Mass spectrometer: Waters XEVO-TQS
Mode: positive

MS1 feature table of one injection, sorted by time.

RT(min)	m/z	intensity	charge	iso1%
5.42	768.435	8.0e6	-	-
5.42	768.756	7.8e6	-	-
5.42	768.115	7.6e6	-	-
5.42	768.820	7.0e6	-	-
5.42	769.204	6.9e6	-	-
5.42	324.759	6.7e6	-	-
5.42	322.902	6.5e6	-	-
5.42	768.948	6.0e6	-	-
5.45	464.209	2.2e7	-	-
5.45	464.080	2.0e7	-	-
5.45	464.145	1.8e7	-	-
5.45	464.401	1.7e7	-	-
5.45	464.016	1.6e7	-	-
5.45	810.239	8.0e6	-	-
5.45	768.307	7.9e6	-	-
5.45	324.887	7.8e6	-	-
5.45	812.288	7.2e6	-	-
5.45	768.051	6.8e6	-	-
5.45	325.143	6.0e6	-	-
5.49	836.679	1.2e7	-	-
5.49	837.319	1.1e7	-	-
5.49	836.167	1.1e7	-	-
5.49	836.103	1.0e7	-	-
5.49	768.243	9.6e6	-	-
5.49	768.500	9.4e6	-	-
5.49	768.627	9.2e6	-	-
5.49	768.563	8.3e6	-	-
5.49	836.999	8.2e6	-	-
5.49	836.871	7.8e6	-	-
5.49	812.416	6.7e6	-	-
5.52	235.627	3.2e7	-	-
5.52	836.423	1.3e7	-	-
5.52	237.676	1.0e7	-	-
5.52	238.124	8.8e6	-	-
5.52	768.692	6.5e6	-	-
5.56	233.642	3.9e7	-	-
5.56	235.947	3.8e7	-	-
5.56	233.834	3.8e7	-	-
5.56	234.026	3.8e7	-	-
5.56	235.883	3.8e7	-	-
5.56	233.706	3.6e7	-	-
5.56	235.755	3.6e7	-	-
5.56	236.075	3.5e7	-	-
5.56	233.450	3.3e7	-	-
5.56	233.578	3.3e7	-	-
5.56	233.514	3.2e7	-	-
5.56	236.139	3.2e7	-	-
5.56	236.203	3.0e7	-	-
5.56	235.563	2.8e7	-	-
5.56	233.386	2.1e7	-	-
5.56	615.557	1.5e7	-	-
5.56	148.602	1.5e7	-	-
5.56	148.923	1.5e7	-	-
5.56	149.179	1.5e7	-	-
5.56	149.051	1.5e7	-	-
5.56	149.243	1.5e7	-	-
5.56	148.794	1.5e7	-	-
5.56	149.115	1.4e7	-	-
5.56	148.730	1.4e7	-	-
5.56	616.774	1.4e7	-	-
5.56	233.322	1.3e7	-	-
5.56	148.859	1.3e7	-	-
5.56	148.987	1.2e7	-	-
5.56	148.666	1.2e7	-	-
5.56	149.371	9.7e6	-	-
5.56	324.951	9.5e6	-	-
5.56	237.740	8.7e6	-	-
5.56	237.868	8.5e6	-	-
5.56	149.307	8.4e6	-	-
5.56	148.538	8.3e6	-	-
5.56	237.484	6.4e6	-	-
5.59	233.962	4.1e7	-	-
5.59	233.898	3.9e7	-	-
5.59	234.218	3.8e7	-	-
5.59	233.770	3.7e7	-	-
5.59	234.282	3.3e7	-	-
5.59	235.691	3.3e7	-	-
5.59	616.005	2.9e7	-	-
5.59	234.346	2.8e7	-	-
5.59	236.331	2.6e7	-	-
5.59	615.941	2.4e7	-	-
5.59	615.877	2.4e7	-	-
5.59	615.813	2.3e7	-	-
5.59	615.749	2.1e7	-	-
5.59	616.582	2.0e7	-	-
5.59	236.395	1.9e7	-	-
5.59	616.902	1.8e7	-	-
5.59	616.453	1.8e7	-	-
5.59	616.838	1.6e7	-	-
5.59	145.593	1.6e7	-	-
5.59	616.646	1.4e7	-	-
5.59	616.966	1.4e7	-	-
5.59	617.030	1.3e7	-	-
5.59	145.977	1.3e7	-	-
5.59	145.657	1.3e7	-	-
5.59	145.785	1.2e7	-	-
5.59	178.124	1.0e7	-	-
5.59	837.127	9.9e6	-	-
5.59	144.184	9.8e6	-	-
5.59	837.063	9.6e6	-	-
5.59	237.996	9.4e6	-	-
5.59	74.379	9.3e6	-	-
5.59	177.996	9.1e6	-	-
5.59	237.612	9.0e6	-	-
5.59	177.931	8.3e6	-	-
5.59	236.523	8.0e6	-	-
5.59	194.069	7.7e6	-	-
5.59	837.511	7.2e6	-	-
5.59	235.307	7.2e6	-	-
5.59	147.962	6.8e6	-	-
5.59	178.444	6.8e6	-	-
5.59	148.154	6.6e6	-	-
5.59	280.642	6.6e6	-	-
5.62	228.199	1.3e8	-	-
5.62	228.071	1.3e8	-	-
5.62	228.263	1.3e8	-	-
5.62	228.327	1.3e8	-	-
5.62	228.135	1.3e8	-	-
5.62	228.007	1.3e8	-	-
5.62	227.943	1.3e8	-	-
5.62	228.391	1.3e8	-	-
5.62	228.455	1.2e8	-	-
5.62	227.879	1.2e8	-	-
5.62	228.519	1.2e8	-	-
5.62	228.583	1.2e8	-	-
5.62	250.227	1.1e8	-	-
5.62	227.815	1.1e8	-	-
5.62	250.162	1.1e8	-	-
5.62	250.291	1.1e8	-	-
5.62	250.098	1.1e8	-	-
5.62	249.970	1.0e8	-	-
5.62	228.647	1.0e8	-	-
5.62	227.751	1.0e8	-	-
5.62	250.419	1.0e8	-	-
5.62	250.355	1.0e8	-	-
5.62	250.034	1.0e8	-	-
5.62	249.906	1.0e8	-	-
5.62	250.547	9.8e7	-	-
5.62	250.483	9.6e7	-	-
5.62	249.842	8.5e7	-	-
5.62	249.778	8.3e7	-	-
5.62	250.611	8.3e7	-	-
5.62	227.687	7.6e7	-	-
5.62	228.711	7.2e7	-	-
5.62	249.714	7.2e7	-	-
5.62	250.675	6.5e7	-	-
5.62	228.775	5.5e7	-	-
5.62	147.386	5.1e7	-	-
5.62	146.425	4.7e7	-	-
5.62	144.376	4.7e7	-	-
5.62	228.839	4.3e7	-	-
5.62	229.352	4.2e7	-	-
5.62	229.288	4.1e7	-	-
5.62	229.224	4.1e7	-	-
5.62	250.739	4.1e7	-	-
5.62	229.160	4.1e7	-	-
5.62	229.032	3.8e7	-	-
5.62	229.416	3.8e7	-	-
5.62	249.650	3.6e7	-	-
5.62	229.096	3.6e7	-	-
5.62	228.903	3.5e7	-	-
5.62	228.967	3.4e7	-	-
5.62	236.011	3.4e7	-	-
5.62	193.364	3.4e7	-	-
5.62	211.102	3.3e7	-	-
5.62	193.172	3.3e7	-	-
5.62	193.108	3.3e7	-	-
5.62	192.916	3.2e7	-	-
5.62	192.980	3.2e7	-	-
5.62	193.044	3.0e7	-	-
5.62	227.623	2.9e7	-	-
5.62	229.544	2.9e7	-	-
5.62	229.480	2.9e7	-	-
5.62	236.267	2.9e7	-	-
5.62	211.230	2.9e7	-	-
5.62	211.038	2.8e7	-	-
5.62	193.300	2.8e7	-	-
5.62	193.236	2.8e7	-	-
5.62	250.803	2.7e7	-	-
5.62	193.428	2.7e7	-	-
5.62	250.867	2.6e7	-	-
5.62	192.852	2.6e7	-	-
5.62	210.846	2.5e7	-	-
5.62	175.306	2.5e7	-	-
5.62	174.922	2.5e7	-	-
5.62	211.358	2.3e7	-	-
5.62	174.858	2.3e7	-	-
5.62	251.251	2.2e7	-	-
5.62	251.059	2.2e7	-	-
5.62	210.910	2.2e7	-	-
5.62	234.410	2.0e7	-	-
5.62	193.556	1.9e7	-	-
5.62	266.235	1.9e7	-	-
5.62	266.107	1.9e7	-	-
5.62	266.042	1.8e7	-	-
5.62	250.995	1.8e7	-	-
5.62	227.559	1.7e7	-	-
5.62	266.171	1.6e7	-	-
5.62	265.914	1.6e7	-	-
5.62	265.978	1.5e7	-	-
5.62	193.620	1.5e7	-	-
5.62	145.913	1.4e7	-	-
5.62	265.786	1.3e7	-	-
5.62	265.850	1.3e7	-	-
5.62	266.363	1.2e7	-	-
5.62	266.427	1.2e7	-	-
5.62	293.448	1.1e7	-	-
5.62	194.261	1.1e7	-	-
5.62	147.578	1.1e7	-	-
5.62	74.123	9.9e6	-	-
5.62	768.179	9.3e6	-	-
5.62	292.680	9.3e6	-	-
5.62	118.184	9.0e6	-	-
5.62	73.931	8.9e6	-	-
5.62	74.251	8.9e6	-	-
5.62	193.748	8.9e6	-	-
5.62	234.538	8.9e6	-	-
5.62	194.133	8.4e6	-	-
5.62	194.005	8.2e6	-	-
5.62	193.941	7.9e6	-	-
5.62	193.876	7.9e6	-	-
5.62	178.252	7.9e6	-	-
5.62	147.642	7.6e6	-	-
5.62	324.823	7.4e6	-	-
5.62	56.127	7.3e6	-	-
5.62	148.090	6.9e6	-	-
5.62	148.282	6.6e6	-	-
5.62	147.898	6.5e6	-	-
5.62	55.871	6.4e6	-	-
5.62	177.739	6.2e6	-	-
5.66	234.154	3.8e7	-	-
5.66	234.090	3.7e7	-	-
5.66	235.499	2.5e7	-	-
5.66	146.233	1.6e7	-	-
5.66	236.459	1.3e7	-	-
5.66	145.849	1.3e7	-	-
5.66	293.192	1.3e7	-	-
5.66	280.514	1.3e7	-	-
5.66	265.722	1.1e7	-	-
5.66	73.867	1.1e7	-	-
5.66	74.187	1.0e7	-	-
5.66	73.995	1.0e7	-	-
5.66	74.059	1.0e7	-	-
5.66	293.512	9.4e6	-	-
5.66	178.188	9.2e6	-	-
5.66	238.188	8.6e6	-	-
5.66	178.316	8.3e6	-	-
5.66	265.658	8.1e6	-	-
5.66	238.252	7.7e6	-	-
5.66	237.420	7.3e6	-	-
5.66	147.770	7.1e6	-	-
5.66	100.445	6.5e6	-	-
5.69	145.465	6.6e7	-	-
5.69	147.450	3.3e7	-	-
5.69	279.617	3.2e7	-	-
5.69	145.529	2.8e7	-	-
5.69	144.312	2.4e7	-	-
5.69	146.297	1.9e7	-	-
5.69	146.169	1.8e7	-	-
5.69	146.105	1.8e7	-	-
5.69	265.274	1.7e7	-	-
5.69	146.041	1.6e7	-	-
5.69	147.514	1.5e7	-	-
5.69	265.210	1.5e7	-	-
5.69	265.018	1.5e7	-	-
5.69	264.954	1.5e7	-	-
5.69	144.248	1.4e7	-	-
5.69	265.402	1.3e7	-	-
5.69	265.338	1.2e7	-	-
5.69	145.721	1.2e7	-	-
5.69	234.474	1.1e7	-	-
5.69	100.252	1.1e7	-	-
5.69	73.803	1.0e7	-	-
5.69	100.316	9.9e6	-	-
5.69	74.315	8.6e6	-	-
5.69	178.060	8.5e6	-	-
5.69	147.834	7.9e6	-	-
5.69	73.739	7.4e6	-	-
5.69	180.109	7.1e6	-	-
5.69	148.026	6.9e6	-	-
5.73	279.553	4.5e7	-	-
5.73	146.361	2.5e7	-	-
5.73	100.124	1.5e7	-	-
5.73	100.060	1.4e7	-	-
5.73	100.188	1.4e7	-	-
5.73	280.450	1.3e7	-	-
5.73	99.996	1.2e7	-	-
5.73	293.064	1.2e7	-	-
5.73	99.868	1.1e7	-	-
5.73	100.380	1.1e7	-	-
5.73	178.380	8.4e6	-	-
5.73	293.576	7.9e6	-	-
5.73	293.640	6.7e6	-	-
5.76	293.128	1.3e7	-	-
5.76	293.320	1.3e7	-	-
5.76	292.936	1.2e7	-	-
5.76	292.808	1.2e7	-	-
5.76	237.932	1.0e7	-	-
5.76	292.744	9.8e6	-	-
5.76	237.548	7.9e6	-	-
5.79	293.000	1.3e7	-	-
5.79	293.256	1.2e7	-	-
5.79	293.384	1.2e7	-	-
5.79	292.872	1.1e7	-	-
5.79	99.676	1.1e7	-	-
5.79	302.796	1.0e7	-	-
5.79	177.867	8.0e6	-	-
5.79	617.350	7.0e6	-	-
5.79	217.057	5.4e6	-	-
5.83	278.529	2.9e7	-	-
5.83	309.071	1.8e7	-	-
5.83	308.815	1.7e7	-	-
5.83	308.943	1.6e7	-	-
5.83	309.007	1.5e7	-	-
5.83	308.687	1.5e7	-	-
5.83	308.879	1.4e7	-	-
5.83	309.135	1.4e7	-	-
5.83	235.371	1.3e7	-	-
5.83	309.327	1.3e7	-	-
5.83	308.751	1.2e7	-	-
5.83	615.557	1.2e7	-	-
5.83	309.199	1.2e7	-	-
5.83	309.263	1.1e7	-	-
5.83	99.740	1.0e7	-	-
5.83	99.804	9.8e6	-	-
5.83	309.455	9.8e6	-	-
5.83	99.612	8.1e6	-	-
5.83	182.030	6.3e6	-	-
5.86	329.113	1.8e7	-	-
5.90	172.040	1.8e7	-	-
5.90	172.104	1.7e7	-	-
5.90	171.912	1.7e7	-	-
5.90	171.976	1.7e7	-	-
5.90	172.168	1.7e7	-	-
5.90	172.232	1.5e7	-	-
5.90	172.296	1.4e7	-	-
5.90	171.848	1.3e7	-	-
5.90	171.784	1.2e7	-	-
5.90	171.656	1.2e7	-	-
5.90	171.720	9.7e6	-	-
5.90	122.923	6.5e6	-	-
5.90	292.551	5.1e6	-	-
5.90	768.627	5.0e6	-	-
5.93	279.937	1.6e7	-	-
5.93	280.386	1.4e7	-	-
5.93	99.932	1.2e7	-	-
5.93	768.692	5.6e6	-	-
5.96	280.258	1.5e7	-	-
5.96	251.827	9.9e6	-	-
5.96	252.019	7.9e6	-	-
5.96	358.822	6.6e6	-	-
5.96	234.474	5.6e6	-	-
5.96	226.854	4.5e6	-	-
6.00	279.041	7.2e7	-	-
6.00	216.865	6.3e6	-	-
6.00	99.548	6.2e6	-	-
6.03	280.193	1.6e7	-	-
6.03	101.982	6.0e6	-	-
6.07	358.630	9.3e6	-	-
6.10	123.051	8.0e6	-	-
6.10	786.169	6.5e6	-	-
6.10	148.090	6.1e6	-	-
6.10	102.238	6.0e6	-	-
6.10	361.063	5.9e6	-	-
6.13	358.758	9.0e6	-	-
6.13	786.425	8.7e6	-	-
6.13	359.014	8.4e6	-	-
6.13	239.085	6.9e6	-	-
6.13	358.950	6.8e6	-	-
6.13	360.935	5.9e6	-	-
6.13	786.617	5.8e6	-	-
6.17	760.625	2.5e7	-	-
6.17	760.497	2.3e7	-	-
6.17	760.369	2.3e7	-	-
6.17	760.689	2.3e7	-	-
6.17	760.241	2.2e7	-	-
6.17	760.177	2.0e7	-	-
6.17	419.135	1.9e7	-	-
6.17	761.009	1.8e7	-	-
6.17	760.753	1.8e7	-	-
6.17	760.817	1.8e7	-	-
6.17	760.113	1.8e7	-	-
6.17	760.945	1.8e7	-	-
6.17	761.073	1.7e7	-	-
6.17	760.881	1.7e7	-	-
6.17	761.329	1.6e7	-	-
6.17	761.201	1.5e7	-	-
6.17	761.393	1.5e7	-	-
6.20	460.111	3.5e7	-	-
6.20	460.175	3.4e7	-	-
6.20	460.303	3.1e7	-	-
6.20	459.855	2.8e7	-	-
6.20	98.139	2.2e7	-	-
6.24	327.064	9.3e7	-	-
6.24	327.000	9.1e7	-	-
6.24	326.871	9.0e7	-	-
6.24	326.807	9.0e7	-	-
6.24	326.936	8.9e7	-	-
6.24	327.128	8.7e7	-	-
6.24	327.192	8.4e7	-	-
